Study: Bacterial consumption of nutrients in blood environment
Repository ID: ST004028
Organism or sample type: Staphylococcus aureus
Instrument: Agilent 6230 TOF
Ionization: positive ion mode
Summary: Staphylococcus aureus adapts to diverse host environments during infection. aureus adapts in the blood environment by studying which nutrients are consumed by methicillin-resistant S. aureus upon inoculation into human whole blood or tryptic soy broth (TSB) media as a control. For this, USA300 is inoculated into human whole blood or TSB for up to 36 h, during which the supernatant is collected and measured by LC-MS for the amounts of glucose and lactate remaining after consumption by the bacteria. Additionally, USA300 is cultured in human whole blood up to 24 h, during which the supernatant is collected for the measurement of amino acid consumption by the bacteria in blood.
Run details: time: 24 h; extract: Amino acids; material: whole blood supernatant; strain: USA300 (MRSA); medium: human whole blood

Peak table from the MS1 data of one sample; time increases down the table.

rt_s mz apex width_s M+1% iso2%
171 388.259 1.7e4 17 - -
171 144.050 1.7e4 14 - -
171 476.305 1.2e4 10 - -
171 340.346 1.0e4 81 - -
171 173.125 9.4e3 11 - -
171 165.145 8.8e3 53 - -
171 486.293 7.8e3 19 - -
171 260.169 7.6e3 35 - -
171 293.180 6.5e3 55 - -
172 438.381 3.2e4 191 - -
172 365.166 1.2e4 15 - -
172 413.307 9.3e3 10 - -
172 213.127 8.9e3 5 - -
172 462.301 7.3e3 58 - -
172 579.357 6.5e3 5 - -
172 246.223 6.4e3 5 - -
172 425.358 6.3e3 5 - -
173 173.078 2.1e4 10 - -
173 144.113 9.1e3 20 - -
173 300.276 8.5e3 6 - -
173 273.172 8.4e3 10 - -
173 530.333 7.3e3 8 - -
174 440.243 2.5e4 153 - -
174 460.297 1.5e4 6 - -
174 578.390 1.0e4 223 - -
174 528.311 9.6e3 12 - -
174 666.688 8.1e3 100 - -
174 174.146 7.8e3 33 - -
174 243.136 6.4e3 6 - -
175 74.060 2.9e4 80 - -
175 538.344 2.0e4 49 44 -
175 565.573 1.4e4 101 - -
175 336.321 1.2e4 184 - -
175 280.265 1.2e4 103 - -
175 297.290 9.2e3 47 - -
175 515.417 9.2e3 72 - -
175 244.195 9.0e3 19 - -
175 439.384 9.0e3 189 - -
175 528.414 8.8e3 179 - -
175 449.254 6.5e3 36 - -
175 705.274 6.3e3 89 - -
176 736.543 3.4e4 139 53 -
176 526.292 2.5e4 12 28 -
176 349.167 1.6e4 8 - -
176 342.334 1.2e4 57 - -
176 229.127 8.7e3 12 - -
177 181.104 1.8e4 13 - -
177 501.200 1.3e4 15 - -
177 468.385 9.5e3 11 - -
177 369.259 8.6e3 8 - -
177 339.206 7.3e3 15 - -
177 715.388 6.6e3 9 - -
177 636.422 6.6e3 16 - -
177 581.340 6.5e3 15 - -
179 504.311 3.5e4 11 31 -
179 525.273 3.2e4 14 - -
179 524.279 1.8e4 11 - -
179 664.456 9.3e3 160 - -
179 518.347 9.0e3 34 - -
179 195.121 8.5e3 13 - -
180 259.220 2.4e4 7 - -
180 305.161 1.8e4 10 - -
181 538.340 1.9e4 10 - -
181 540.324 1.2e4 140 - -
181 520.335 1.0e4 15 - -
181 244.191 8.3e3 12 - -
181 296.145 7.1e3 7 - -
182 391.212 1.4e4 19 - -
182 296.141 7.8e3 54 - -
182 382.274 7.3e3 12 - -
183 243.116 1.7e4 6 - -
183 268.110 9.3e3 10 - -
183 365.111 8.9e3 16 - -
183 427.217 7.3e3 52 - -
184 295.210 9.7e3 20 - -
184 265.100 8.3e3 9 - -
184 452.392 7.6e3 37 - -
184 534.300 7.3e3 42 - -
184 475.320 6.4e3 22 - -
185 377.191 1.1e4 31 - -
185 455.123 8.0e3 12 - -
185 230.181 7.9e3 18 - -
185 470.375 7.2e3 12 - -
185 1172.519 7.1e3 631 - -
185 381.210 6.7e3 10 - -
186 499.085 1.2e4 13 - -
186 149.113 9.1e3 15 - -
186 501.275 6.4e3 9 - -
187 500.280 1.9e4 12 - -
187 466.332 8.5e3 11 - -
188 538.392 1.4e4 10 - -
188 556.280 1.2e4 131 - -
188 441.235 8.3e3 8 - -
188 882.368 7.2e3 30 - -
189 476.290 2.6e4 6 28 -
189 393.216 1.4e4 16 - -
189 273.174 9.8e3 40 - -
189 115.088 8.4e3 63 - -
189 450.413 8.4e3 83 - -
189 419.195 6.5e3 10 - -
190 178.057 3.0e4 30 - -
190 432.286 1.4e4 16 - -
190 289.148 1.1e4 10 - -
190 260.167 7.0e3 12 - -
190 355.224 7.0e3 50 - -
191 237.092 1.8e4 28 - -
191 259.110 1.6e4 19 - -
191 483.280 1.4e4 123 - -
191 644.547 7.9e3 9 - -
191 140.105 7.3e3 9 - -
191 190.107 6.3e3 12 - -
192 538.362 1.8e4 9 - -
192 341.266 6.6e3 23 - -
193 437.245 1.2e4 10 - -
194 837.346 1.5e4 241 - -
194 518.350 8.7e3 60 - -
194 794.324 8.7e3 220 - -
194 157.135 8.5e3 67 - -
194 356.288 6.7e3 8 - -
195 533.402 1.7e4 147 - -
195 596.274 6.5e3 34 - -
196 305.166 1.5e4 11 - -
196 135.113 1.2e4 46 - -
196 408.349 1.0e4 12 - -
196 458.864 9.0e3 56 - -
196 558.077 7.0e3 85 - -
196 151.106 6.6e3 4 - -
197 172.189 2.2e4 148 - -
197 328.287 1.9e4 142 - -
197 360.888 1.2e4 52 - -
197 273.168 1.2e4 9 - -
197 263.142 1.0e4 11 - -
197 319.241 9.7e3 56 - -
197 297.291 8.9e3 40 - -
198 380.260 3.4e4 11 - -
198 426.216 2.7e4 161 - -
198 538.370 1.6e4 8 - -
198 480.846 8.5e3 50 - -
198 590.449 6.3e3 33 - -
199 487.363 2.4e4 207 - -
199 218.156 1.4e4 44 - -
199 457.351 1.3e4 178 - -
199 369.246 9.3e3 7 - -
199 882.369 8.2e3 10 - -
199 255.153 7.9e3 9 - -
199 502.378 6.6e3 67 - -
200 547.255 2.0e4 15 31 -
200 385.347 1.1e4 88 - -
200 466.335 9.9e3 17 - -
200 523.188 7.5e3 21 - -
200 636.423 6.6e3 46 - -
201 244.190 1.0e4 11 - -
201 230.184 7.7e3 7 - -
201 561.399 6.3e3 88 - -
202 305.166 1.7e4 106 - -
202 248.141 7.8e3 14 - -
202 450.317 6.6e3 10 - -
203 57.069 9.2e3 158 - -
203 401.325 8.7e3 8 - -
203 526.277 8.1e3 15 - -
203 408.187 7.5e3 26 - -
203 541.315 6.4e3 131 - -
204 422.232 2.2e4 155 - -
204 355.135 1.6e4 8 - -
204 644.544 6.5e3 9 - -
204 318.193 2.0e4 13 - -
204 279.215 1.2e4 150 - -
204 365.155 9.6e3 9 - -
204 374.255 8.0e3 11 - -
204 244.194 7.5e3 22 - -
204 174.146 6.9e3 17 - -
205 342.333 1.0e4 5 - -
205 182.121 7.4e3 22 - -
206 245.102 2.1e4 12 - -
206 243.115 1.5e4 9 - -
206 473.348 1.3e4 197 - -
206 382.275 9.1e3 10 - -
206 501.376 8.9e3 137 - -
206 423.232 8.4e3 106 - -
206 377.181 7.8e3 10 - -
206 449.195 7.7e3 10 - -
209 386.175 1.0e4 22 - -
209 539.367 7.4e3 19 - -
209 672.202 6.7e3 87 - -
210 538.381 1.9e4 11 - -
210 437.247 1.2e4 22 - -
210 202.095 1.2e4 39 - -
210 297.287 8.1e3 17 - -
210 149.114 8.0e3 11 - -
210 882.363 8.0e3 59 - -
210 406.387 7.8e3 53 - -
210 582.416 6.5e3 40 - -
211 453.215 1.3e4 233 - -
211 408.344 8.3e3 6 - -
212 499.084 1.4e4 15 - -
212 365.170 8.9e3 6 - -
212 441.234 8.0e3 9 - -
212 138.086 6.8e3 33 - -
213 408.181 8.8e3 28 - -
213 485.069 7.4e3 14 - -
214 749.297 1.3e4 277 - -
214 490.227 9.9e3 73 - -
214 342.326 8.7e3 11 - -
214 293.176 7.8e3 29 - -
214 965.472 7.3e3 244 - -
215 369.268 1.0e4 26 - -
215 339.208 7.7e3 12 - -
215 470.373 7.3e3 52 - -
215 296.149 6.8e3 9 - -
216 135.119 1.2e4 100 - -
216 185.156 1.0e4 5 - -
216 240.928 7.1e3 47 - -
216 477.326 6.5e3 22 - -
217 429.325 2.1e4 153 - -
217 349.166 1.2e4 48 - -
217 342.320 7.3e3 13 - -
217 165.143 7.2e3 15 - -
217 957.346 6.5e3 87 - -
217 141.096 6.4e3 23 - -
218 355.126 1.6e4 74 - -
218 273.172 1.2e4 112 - -
218 195.123 1.1e4 118 - -
218 331.212 6.6e3 62 - -
219 356.290 8.7e3 65 - -
219 488.364 8.7e3 72 - -
219 517.370 8.2e3 180 - -
220 881.364 1.4e4 136 - -
220 165.111 1.2e4 65 - -
220 427.364 1.1e4 66 - -
220 262.910 9.1e3 59 - -
221 322.193 1.2e4 123 - -
221 185.159 1.1e4 10 - -
221 142.949 1.0e4 108 - -
221 351.333 6.9e3 160 - -
222 619.440 8.4e3 178 - -
222 452.385 7.9e3 12 - -
222 151.127 6.3e3 26 - -
223 194.051 3.7e4 17 - -
223 539.375 8.5e3 13 - -
223 172.042 7.5e3 8 - -
223 174.087 7.0e3 17 - -
224 408.342 9.9e3 10 - -
224 339.203 7.0e3 16 - -
224 230.177 6.4e3 18 - -
224 137.065 6.4e3 4 - -
225 96.044 3.2e4 11 - -
225 87.055 2.4e4 125 - -
225 330.210 1.2e4 29 - -
225 365.173 8.3e3 16 - -
225 150.060 7.2e3 8 - -
226 559.520 2.8e4 113 - -
226 413.315 1.4e4 58 - -
226 293.174 8.1e3 11 - -
226 381.207 6.9e3 42 - -
226 571.461 6.4e3 180 - -
227 614.488 1.4e4 196 - -
227 395.360 1.2e4 189 - -
227 629.297 1.1e4 202 - -
227 490.233 1.0e4 12 - -
227 397.226 9.9e3 89 - -
227 189.206 7.7e3 137 - -
227 450.319 7.4e3 9 - -
227 212.152 7.3e3 59 - -
227 582.413 6.5e3 21 - -
227 154.088 6.4e3 7 - -
228 245.101 3.3e4 15 - -
228 355.285 2.7e4 137 - -
228 318.193 2.3e4 13 - -
228 647.120 2.2e4 14 22 -
228 385.163 1.3e4 132 - -
228 540.444 8.5e3 164 - -
228 393.215 6.9e3 30 - -
229 267.082 3.8e4 18 - -
229 350.329 2.6e4 182 - -
229 522.207 2.4e4 13 29 -
229 570.459 1.6e4 194 - -
229 308.110 1.4e4 18 - -
229 283.058 1.2e4 15 - -
229 165.107 1.1e4 33 - -
229 449.195 9.1e3 10 - -
229 425.214 8.1e3 79 - -
229 441.107 7.8e3 12 - -
229 475.323 7.7e3 9 - -
229 352.243 6.4e3 29 - -
230 69.045 2.0e4 125 - -
230 385.299 1.7e4 82 - -
230 99.091 1.4e4 133 - -
230 319.236 1.1e4 58 - -
230 838.350 7.9e3 258 - -
230 546.404 7.3e3 140 - -
230 258.116 6.8e3 15 - -
230 1089.422 6.3e3 140 - -
231 620.409 1.4e4 13 44 -
231 587.551 1.1e4 107 - -
231 539.370 8.3e3 21 - -
231 406.142 7.1e3 10 - -
231 169.097 7.0e3 21 - -
231 615.491 6.4e3 162 - -
232 235.146 1.0e4 126 - -
232 399.194 9.8e3 85 - -
232 293.178 7.8e3 7 - -
232 551.359 7.7e3 122 - -
232 1001.372 7.4e3 197 - -
232 449.249 7.3e3 10 - -
233 408.312 9.9e3 16 - -
233 210.118 7.3e3 16 - -
233 854.573 7.1e3 29 - -
233 227.180 6.9e3 28 - -
234 349.171 1.2e4 11 - -
234 229.143 9.5e3 60 - -
234 125.074 9.2e3 21 - -
234 188.077 8.2e3 32 - -
235 369.295 7.8e3 14 - -
235 408.180 6.6e3 11 - -
236 354.229 2.2e4 193 - -
236 481.273 1.2e4 15 - -
236 825.571 1.2e4 16 61 -
236 164.040 1.0e4 32 - -
236 925.398 9.0e3 209 - -
236 150.045 6.7e3 10 - -
236 590.434 6.7e3 90 - -
237 182.105 1.4e4 6 - -
237 525.289 1.1e4 16 - -
237 556.442 9.0e3 199 - -
237 554.380 7.2e3 53 - -
238 882.353 6.5e3 12 - -
239 295.289 9.3e3 90 - -
239 296.146 8.5e3 49 - -
239 280.168 6.9e3 7 - -
239 314.218 6.6e3 8 - -
240 379.200 1.5e4 108 - -
240 468.392 1.1e4 119 - -
240 512.418 1.0e4 193 - -
241 128.073 3.2e4 15 - -
241 496.420 7.9e3 153 - -
241 297.288 6.7e3 12 - -
241 190.138 6.5e3 5 - -
242 485.265 1.7e4 236 - -
242 241.225 1.0e4 97 - -
242 247.131 6.4e3 31 - -
243 881.350 1.3e4 56 - -
243 208.124 8.5e3 20 - -
243 589.463 8.1e3 17 - -
244 239.228 3.1e4 78 - -
244 182.098 1.7e4 7 - -
244 714.093 1.4e4 34 36 -
244 472.343 9.7e3 86 - -
244 611.630 9.4e3 118 - -
244 330.215 8.2e3 28 - -
244 821.550 7.7e3 4 - -
244 174.086 6.8e3 39 - -
244 755.542 6.6e3 8 - -
245 185.159 1.5e4 67 - -
245 397.226 9.5e3 33 - -
245 319.241 9.2e3 9 - -
245 717.347 6.4e3 202 - -
246 441.253 8.1e3 32 - -
246 218.148 7.7e3 11 - -
246 352.186 7.4e3 16 - -
246 488.360 7.3e3 7 - -
247 902.527 1.9e4 33 - -
247 401.335 9.6e3 17 - -
247 484.154 7.0e3 64 - -
247 546.391 6.9e3 17 - -
248 147.104 2.6e4 7 - -
248 147.073 2.4e4 7 - -
248 540.215 1.1e4 126 - -
248 138.086 1.0e4 24 - -
248 258.118 9.3e3 28 - -
248 600.473 7.3e3 110 - -
248 542.232 7.3e3 58 - -
248 1045.398 7.2e3 283 - -
249 78.091 3.2e4 138 - -
249 832.583 2.5e4 83 48 -
249 924.508 1.2e4 33 61 -
249 658.511 1.0e4 195 - -
249 96.044 1.0e4 11 - -
249 638.657 7.6e3 104 - -
249 439.153 6.8e3 7 - -
249 318.224 6.6e3 8 - -
250 610.627 1.9e4 126 - -
250 393.251 1.6e4 9 - -
250 371.277 9.3e3 26 - -
251 620.407 1.6e4 11 46 -
251 394.248 1.4e4 199 - -
251 457.436 1.0e4 150 - -
251 293.174 8.2e3 40 - -
251 483.407 8.1e3 127 - -
251 522.314 6.4e3 8 - -
252 585.272 1.7e4 191 - -
252 477.334 1.5e4 19 - -
252 155.059 1.0e4 59 - -
252 229.146 8.4e3 9 - -
252 227.180 7.0e3 14 - -
252 260.167 6.7e3 26 - -
253 526.434 3.4e4 84 41 -
253 829.555 2.0e4 34 - -
253 149.056 1.2e4 24 - -
253 926.523 9.5e3 44 57 -
254 470.371 1.1e4 34 - -
